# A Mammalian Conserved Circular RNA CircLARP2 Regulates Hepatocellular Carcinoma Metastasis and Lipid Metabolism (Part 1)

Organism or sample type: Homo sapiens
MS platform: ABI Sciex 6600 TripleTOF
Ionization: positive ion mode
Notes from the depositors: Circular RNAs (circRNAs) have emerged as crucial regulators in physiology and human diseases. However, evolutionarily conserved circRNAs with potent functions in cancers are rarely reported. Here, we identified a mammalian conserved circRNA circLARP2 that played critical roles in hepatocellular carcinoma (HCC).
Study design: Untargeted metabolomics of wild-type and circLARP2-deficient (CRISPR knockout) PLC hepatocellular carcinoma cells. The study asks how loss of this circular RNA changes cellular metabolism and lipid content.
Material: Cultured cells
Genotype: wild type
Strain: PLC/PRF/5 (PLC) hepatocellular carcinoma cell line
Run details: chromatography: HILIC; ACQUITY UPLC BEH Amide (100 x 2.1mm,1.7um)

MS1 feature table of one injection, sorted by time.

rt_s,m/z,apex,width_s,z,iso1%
204,142.121,1.9e3,6,-,-
204,656.067,1.9e3,9,-,-
204,329.146,1.9e3,4,-,-
205,146.059,9.1e3,4,1,11
205,170.057,6.9e3,4,-,-
205,118.064,6.4e3,4,-,-
205,144.080,4.3e3,4,-,-
205,117.056,3.9e3,4,-,-
205,297.087,2.7e3,6,-,-
205,115.053,2.7e3,4,-,-
205,211.088,2.4e3,5,-,-
206,222.079,1.0e4,4,1,15
206,174.074,8.4e3,4,-,-
206,202.052,7.8e3,4,-,-
206,176.074,6.4e3,4,-,-
206,491.249,3.8e3,3,1,29
206,204.068,3.6e3,4,-,-
206,446.052,2.8e3,21,-,-
206,116.053,2.2e3,4,-,-
208,231.078,3.1e3,4,-,-
208,307.043,2.0e3,5,1,18
209,263.105,1.4e4,4,-,-
209,377.144,1.3e4,4,1,18
209,130.096,1.9e3,3,-,-
209,128.106,4.5e3,4,-,-
209,132.101,3.1e3,4,-,-
209,174.113,2.9e3,4,-,-
209,346.128,2.5e3,4,-,-
209,86.096,2.2e3,5,-,-
210,148.112,9.0e3,3,-,-
210,226.091,4.8e3,3,-,-
210,414.297,2.7e3,4,-,-
210,147.116,2.3e3,3,-,-
211,247.074,1.0e4,3,1,8
211,60.079,6.5e3,3,-,-
211,499.055,5.7e3,12,-,-
211,103.789,5.6e3,3,-,-
211,552.058,4.2e3,14,-,-
211,604.060,3.3e3,9,-,-
211,312.162,2.7e3,4,-,-
211,338.049,2.5e3,13,-,-
211,380.173,2.4e3,3,-,-
211,447.050,2.4e3,15,-,-
211,229.065,2.4e3,5,-,-
211,330.236,2.1e3,5,-,-
211,378.119,1.9e3,4,-,-
211,293.154,7.2e3,4,-,-
211,713.064,6.4e3,13,1,24
211,190.107,4.6e3,3,-,-
211,658.064,4.5e3,14,-,-
211,609.055,4.4e3,14,-,-
211,315.085,4.2e3,4,-,-
211,179.040,3.5e3,19,-,-
211,361.090,3.2e3,3,-,-
211,459.129,3.0e3,5,-,-
211,448.050,2.1e3,14,1,33
211,368.159,1.8e3,3,-,-
212,144.101,8.5e3,3,-,-
212,605.062,7.7e3,14,1,53
212,711.068,5.1e3,14,-,-
212,603.063,4.0e3,14,-,-
212,660.062,4.0e3,14,-,-
212,717.057,3.2e3,14,-,-
212,709.068,3.0e3,14,-,-
212,343.079,2.8e3,3,-,-
212,662.056,2.7e3,14,-,-
212,501.050,2.6e3,13,-,-
212,444.055,2.3e3,17,-,-
212,420.549,2.2e3,14,-,-
212,611.052,2.1e3,11,-,-
212,664.052,2.1e3,14,-,-
212,550.061,2.1e3,14,-,-
213,177.043,3.9e3,19,-,-
213,554.055,2.8e3,14,-,-
213,327.138,2.4e3,8,-,-
213,285.046,2.3e3,4,-,-
213,445.054,2.3e3,19,-,-
213,340.045,2.2e3,19,-,-
213,251.101,1.6e4,3,1,15
213,233.092,5.7e3,3,-,-
213,316.117,5.2e3,6,1,16
213,556.394,3.7e3,6,-,-
213,287.067,2.7e3,4,-,-
213,158.044,2.7e3,4,-,-
213,418.554,1.9e3,23,-,-
214,192.067,1.4e4,4,-,-
214,150.057,1.1e4,4,1,7
214,146.062,1.0e4,4,-,-
214,174.057,9.6e3,4,1,9
214,295.165,7.2e3,4,1,20
214,231.080,5.1e3,7,-,-
214,233.058,4.8e3,4,-,-
214,258.116,2.9e3,4,-,-
214,444.145,2.1e3,4,-,-
214,243.079,1.8e3,4,-,-
215,182.080,1.5e4,4,-,-
215,249.089,1.4e4,4,1,13
215,277.118,1.1e4,5,-,-
215,166.085,7.1e3,4,-,-
215,231.169,6.2e3,3,-,-
